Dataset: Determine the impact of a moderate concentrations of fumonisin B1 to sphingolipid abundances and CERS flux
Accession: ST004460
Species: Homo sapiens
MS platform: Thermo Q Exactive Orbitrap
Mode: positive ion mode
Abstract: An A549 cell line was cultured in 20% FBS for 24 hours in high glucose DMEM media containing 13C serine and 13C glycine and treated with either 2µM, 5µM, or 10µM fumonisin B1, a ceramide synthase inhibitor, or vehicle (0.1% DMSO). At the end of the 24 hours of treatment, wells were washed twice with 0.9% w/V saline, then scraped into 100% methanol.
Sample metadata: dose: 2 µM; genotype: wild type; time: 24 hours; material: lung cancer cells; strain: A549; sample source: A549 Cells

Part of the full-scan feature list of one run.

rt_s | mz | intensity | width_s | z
715 | 535.558 | 1.5e6 | 4 | -
715 | 1503.113 | 1.0e6 | 7 | -
715 | 2300.878 | 9.8e5 | 5 | -
715 | 760.808 | 7.4e5 | 5 | -
715 | 706.516 | 6.9e5 | 4 | -
715 | 723.493 | 6.4e5 | 5 | -
715 | 1332.161 | 6.3e5 | 4 | -
715 | 559.508 | 5.2e5 | 5 | -
715 | 1900.456 | 1.7e6 | 3 | 2
715 | 1864.897 | 1.3e6 | 4 | -
715 | 1882.424 | 1.1e6 | 4 | 2
715 | 1578.181 | 7.7e5 | 7 | -
715 | 1541.862 | 7.4e5 | 5 | -
715 | 552.562 | 7.2e5 | 4 | -
715 | 321.173 | 4.9e5 | 10 | -
716 | 1442.059 | 1.9e6 | 5 | 1
716 | 760.866 | 1.3e6 | 5 | -
716 | 1582.180 | 1.1e6 | 4 | -
717 | 728.551 | 1.9e6 | 7 | -
717 | 2301.878 | 1.1e6 | 2 | -
717 | 847.616 | 6.8e5 | 6 | -
717 | 569.300 | 6.3e5 | 7 | -
718 | 1436.070 | 1.8e6 | 4 | 1
718 | 1474.063 | 1.0e6 | 4 | -
718 | 585.524 | 1.1e6 | 6 | -
718 | 1146.327 | 1.0e6 | 4 | -
719 | 1475.068 | 1.7e6 | 6 | 1
719 | 1500.086 | 1.4e6 | 4 | 1
719 | 1148.327 | 8.9e5 | 4 | 1
719 | 793.570 | 5.9e5 | 3 | -
720 | 691.598 | 9.2e5 | 4 | -
720 | 818.570 | 7.8e5 | 4 | -
720 | 1560.137 | 7.1e5 | 9 | -
720 | 369.351 | 5.0e5 | 3 | -
720 | 536.165 | 3.8e5 | 6 | -
720 | 816.588 | 1.9e6 | 5 | 1
720 | 848.617 | 1.3e6 | 8 | -
720 | 812.274 | 1.1e6 | 4 | -
720 | 826.617 | 1.0e6 | 5 | -
720 | 314.305 | 7.2e5 | 4 | -
721 | 1564.655 | 1.8e6 | 4 | 1
721 | 800.607 | 1.6e6 | 13 | -
721 | 783.638 | 7.0e5 | 9 | -
721 | 742.526 | 6.2e5 | 4 | -
721 | 1495.095 | 1.9e6 | 4 | -
721 | 910.632 | 1.6e6 | 5 | 1
721 | 1499.123 | 8.4e5 | 4 | -
721 | 1492.072 | 4.7e5 | 4 | -
722 | 1552.127 | 1.1e6 | 6 | -
722 | 753.563 | 1.5e6 | 4 | -
722 | 620.566 | 1.3e6 | 5 | -
722 | 856.583 | 1.2e6 | 5 | -
722 | 1582.209 | 1.1e6 | 5 | -
722 | 1463.090 | 9.1e5 | 4 | 1
722 | 621.570 | 8.6e5 | 4 | -
723 | 1524.137 | 1.1e6 | 4 | 1
723 | 745.622 | 8.1e5 | 3 | -
723 | 762.544 | 1.6e6 | 5 | 1
723 | 1553.134 | 1.5e6 | 5 | -
723 | 757.557 | 8.1e5 | 6 | -
724 | 651.535 | 1.8e6 | 5 | 1
724 | 756.591 | 1.5e6 | 9 | -
724 | 1500.136 | 5.6e5 | 3 | -
724 | 547.399 | 4.7e5 | 6 | -
724 | 826.561 | 4.1e5 | 3 | -
724 | 844.653 | 6.8e5 | 6 | -
724 | 679.448 | 6.2e5 | 5 | -
725 | 1472.096 | 6.6e5 | 3 | -
725 | 703.575 | 6.6e5 | 9 | -
725 | 623.386 | 6.6e5 | 6 | -
725 | 587.551 | 6.0e5 | 5 | -
725 | 1585.199 | 1.5e6 | 8 | -
725 | 585.524 | 1.0e6 | 12 | -
725 | 563.576 | 8.4e5 | 8 | 1
725 | 1466.047 | 7.1e5 | 3 | -
725 | 848.557 | 6.3e5 | 6 | 1
725 | 580.603 | 5.8e5 | 6 | -
725 | 1602.143 | 4.8e5 | 4 | 1
726 | 1496.098 | 1.9e6 | 10 | 1
726 | 720.580 | 1.6e6 | 3 | -
726 | 1560.092 | 1.2e6 | 5 | -
726 | 712.608 | 1.1e6 | 6 | 1
726 | 1646.210 | 1.1e6 | 6 | 1
726 | 714.543 | 1.1e6 | 11 | -
726 | 1479.158 | 8.9e5 | 5 | -
726 | 757.594 | 6.4e5 | 5 | -
726 | 1519.599 | 2.6e5 | 4 | -
726 | 2307.660 | 7.6e5 | 3 | -
726 | 821.363 | 5.1e5 | 6 | -
726 | 808.517 | 4.9e5 | 4 | -
726 | 1492.071 | 3.3e5 | 4 | -
727 | 1518.089 | 1.8e6 | 5 | 1
727 | 1504.172 | 1.7e6 | 5 | 1
727 | 1584.196 | 1.2e6 | 10 | -
727 | 1605.164 | 8.6e5 | 7 | -
727 | 932.259 | 7.3e5 | 4 | -
727 | 1558.083 | 5.8e5 | 4 | 1
727 | 1577.131 | 5.8e5 | 5 | -
727 | 341.305 | 5.5e5 | 6 | -
727 | 2305.648 | 3.8e5 | 2 | -
727 | 1508.099 | 1.4e6 | 4 | 1
727 | 1561.097 | 1.1e6 | 4 | 1
727 | 887.636 | 8.4e5 | 10 | -
727 | 818.569 | 6.6e5 | 6 | 1
727 | 715.547 | 6.0e5 | 9 | -
727 | 1529.175 | 5.9e5 | 6 | -
727 | 949.284 | 4.6e5 | 4 | -
727 | 1931.416 | 4.5e5 | 3 | -
727 | 1548.131 | 4.2e5 | 4 | 1
727 | 1576.130 | 3.2e5 | 5 | -
728 | 1488.137 | 1.2e6 | 12 | -
728 | 1480.167 | 9.4e5 | 6 | -
728 | 1506.092 | 9.0e5 | 5 | 1
728 | 597.524 | 6.4e5 | 7 | -
728 | 773.530 | 3.7e5 | 5 | -
728 | 1493.173 | 3.4e5 | 4 | -
729 | 1506.183 | 1.9e6 | 6 | 1
729 | 1606.170 | 1.1e6 | 7 | 1
729 | 771.638 | 5.2e5 | 8 | -
729 | 1482.090 | 4.0e5 | 4 | 1
729 | 886.633 | 1.4e6 | 8 | -
729 | 1604.159 | 8.8e5 | 6 | -
729 | 1502.108 | 5.2e5 | 6 | -
729 | 612.182 | 4.2e5 | 6 | -
729 | 1545.109 | 4.0e5 | 3 | 1
730 | 839.626 | 1.6e6 | 7 | -
730 | 1494.185 | 7.2e5 | 4 | -
730 | 1565.125 | 7.0e5 | 8 | 1
730 | 731.606 | 4.4e5 | 3 | -
730 | 559.518 | 7.3e5 | 6 | -
730 | 846.597 | 5.1e5 | 4 | -
731 | 778.565 | 1.2e6 | 6 | -
731 | 1610.210 | 6.8e5 | 5 | 1
731 | 1524.180 | 6.1e5 | 7 | -
731 | 1022.818 | 4.8e5 | 11 | -
731 | 799.545 | 4.4e5 | 7 | -
731 | 1539.210 | 1.2e6 | 4 | 1
731 | 1565.225 | 1.1e6 | 5 | 1
731 | 1591.240 | 9.4e5 | 6 | 1
731 | 678.544 | 9.2e5 | 3 | -
731 | 1499.215 | 9.1e5 | 4 | 1
731 | 1503.111 | 5.8e5 | 8 | -
731 | 1569.165 | 5.5e5 | 5 | -
731 | 1608.184 | 3.1e5 | 3 | -
732 | 1553.226 | 1.2e6 | 4 | 1
732 | 806.606 | 9.5e5 | 12 | 1
732 | 1550.196 | 9.0e5 | 5 | -
732 | 1586.206 | 8.8e5 | 15 | 1
732 | 1615.242 | 8.0e5 | 4 | 1
732 | 1511.181 | 7.6e5 | 4 | 1
732 | 817.589 | 7.2e5 | 7 | -
732 | 1495.188 | 6.5e5 | 4 | -
732 | 816.552 | 6.4e5 | 6 | 1
732 | 1500.135 | 5.0e5 | 6 | 1
732 | 1512.953 | 4.7e5 | 4 | -
732 | 1649.229 | 4.3e5 | 6 | -
732 | 1516.209 | 4.0e5 | 5 | 1
732 | 1464.175 | 2.8e5 | 3 | -
732 | 1530.186 | 7.7e5 | 7 | -
732 | 1471.093 | 7.4e5 | 7 | -
732 | 1558.258 | 6.8e5 | 4 | 1
732 | 823.758 | 6.2e5 | 9 | -
732 | 749.530 | 6.2e5 | 8 | -
732 | 1562.152 | 5.1e5 | 6 | -
732 | 1452.078 | 4.0e5 | 6 | -
732 | 1537.189 | 3.9e5 | 4 | -
733 | 801.647 | 1.5e6 | 5 | 1
733 | 696.651 | 1.3e6 | 7 | -
733 | 1557.205 | 7.3e5 | 9 | -
733 | 1582.214 | 5.0e5 | 5 | -
733 | 764.559 | 1.8e6 | 6 | 1
733 | 1481.171 | 1.8e6 | 4 | 1
733 | 1531.190 | 1.4e6 | 6 | 1
733 | 828.642 | 1.3e6 | 5 | -
733 | 1439.122 | 9.3e5 | 4 | 1
733 | 1518.185 | 9.1e5 | 3 | 1
733 | 754.536 | 8.7e5 | 5 | 1
733 | 1435.094 | 5.6e5 | 4 | 1
733 | 798.585 | 5.5e5 | 7 | -
733 | 1555.188 | 4.8e5 | 5 | -
734 | 821.625 | 1.9e6 | 6 | 1
734 | 1472.101 | 1.7e6 | 6 | 1
734 | 1489.140 | 1.4e6 | 7 | 1
734 | 1476.139 | 1.3e6 | 4 | 1
734 | 1428.080 | 1.0e6 | 4 | 1
734 | 1523.219 | 9.4e5 | 4 | 1
734 | 1471.138 | 5.2e5 | 4 | -
734 | 1422.126 | 3.9e5 | 3 | -
734 | 1588.218 | 3.5e5 | 5 | -
734 | 1459.093 | 2.9e5 | 4 | -
734 | 811.659 | 1.7e6 | 8 | -
734 | 810.655 | 1.2e6 | 6 | -
734 | 1463.125 | 1.1e6 | 6 | 1
734 | 1446.129 | 1.0e6 | 5 | 1
734 | 646.582 | 7.1e5 | 5 | 1
734 | 1503.156 | 6.8e5 | 7 | -
734 | 1446.087 | 5.5e5 | 8 | -
734 | 1448.095 | 4.3e5 | 7 | -
734 | 1461.106 | 3.6e5 | 8 | -
735 | 699.678 | 1.7e6 | 16 | 1
